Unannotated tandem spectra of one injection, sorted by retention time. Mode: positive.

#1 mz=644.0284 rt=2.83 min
```
149.0595|81.9
231.0645|44.3
258.9871|55.7
316.1258|41.0
337.0989|100.0
351.9357|52.5
392.1027|45.9
433.1262|42.6
622.0300|52.5
641.0067|49.2
```

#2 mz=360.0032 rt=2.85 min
```
105.0335|27.0
163.0751|100.0
164.0766|36.6
231.0206|8.0
282.8409|7.1
302.0904|10.2
308.3635|8.5
315.0904|8.0
318.9950|8.8
325.1903|7.4
```

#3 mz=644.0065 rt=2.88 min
```
149.0569|8.3
150.0638|9.0
236.1935|7.2
337.0990|11.9
506.5805|7.2
517.9574|8.8
602.0186|8.3
603.0291|8.1
641.0003|27.6
644.0107|100.0
```

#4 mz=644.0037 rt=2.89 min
```
105.0306|6.8
149.0453|6.8
149.0612|6.2
244.9236|5.9
337.1010|7.3
372.9682|5.1
602.0197|10.3
641.0056|14.2
642.3436|6.8
644.0071|100.0
```

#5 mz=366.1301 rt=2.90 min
```
79.0559|73.7
83.0895|73.7
105.0377|89.5
128.9832|63.2
187.0390|92.1
232.0944|100.0
272.9575|68.4
282.1247|92.1
310.2135|73.7
363.1051|68.4
```

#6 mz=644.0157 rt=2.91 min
```
149.0720|6.5
275.0059|5.1
337.1008|4.9
347.9864|5.1
477.9517|5.0
513.5858|5.0
602.0146|12.6
602.0966|4.7
640.9973|7.2
644.0107|100.0
```

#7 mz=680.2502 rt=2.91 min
```
337.1026|55.9
338.1112|17.0
365.0630|6.2
365.1332|100.0
366.1359|18.0
385.0468|3.8
390.1722|3.3
435.4341|3.0
479.9836|3.1
486.3764|3.5
```

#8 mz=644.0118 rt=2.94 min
```
245.9393|9.3
254.9235|9.5
338.1168|10.7
389.7273|9.5
392.0843|7.6
556.4620|10.2
601.9964|10.0
634.3292|7.6
641.0081|8.6
644.0126|100.0
```

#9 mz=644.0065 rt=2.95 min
```
220.0901|9.0
226.0341|8.7
290.9712|9.3
318.0893|9.3
334.1330|12.6
362.9976|14.5
455.3752|8.7
574.5355|10.8
602.0288|10.5
644.0076|100.0
```

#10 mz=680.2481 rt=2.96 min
```
138.0612|2.7
334.8178|3.9
337.1057|55.6
338.1079|20.6
364.1760|3.7
365.1360|100.0
365.2351|3.4
366.1434|15.9
367.1432|5.0
540.1807|3.1
```

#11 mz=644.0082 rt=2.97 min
```
149.0594|10.1
191.9656|4.7
315.1227|6.3
328.9758|4.3
370.9918|4.4
426.0375|7.9
565.5289|4.3
602.0024|8.2
641.0094|13.1
644.0095|100.0
```

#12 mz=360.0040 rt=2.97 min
```
99.9876|6.6
105.0348|18.5
107.0409|6.4
163.0753|100.0
175.0860|7.5
194.9903|8.2
256.1849|6.6
273.0143|10.7
301.1407|6.6
303.1240|7.7
```

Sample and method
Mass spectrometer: impact
Run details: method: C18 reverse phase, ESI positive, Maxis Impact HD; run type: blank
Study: Malawi Legume Study
Tags: Stool, metabolomics
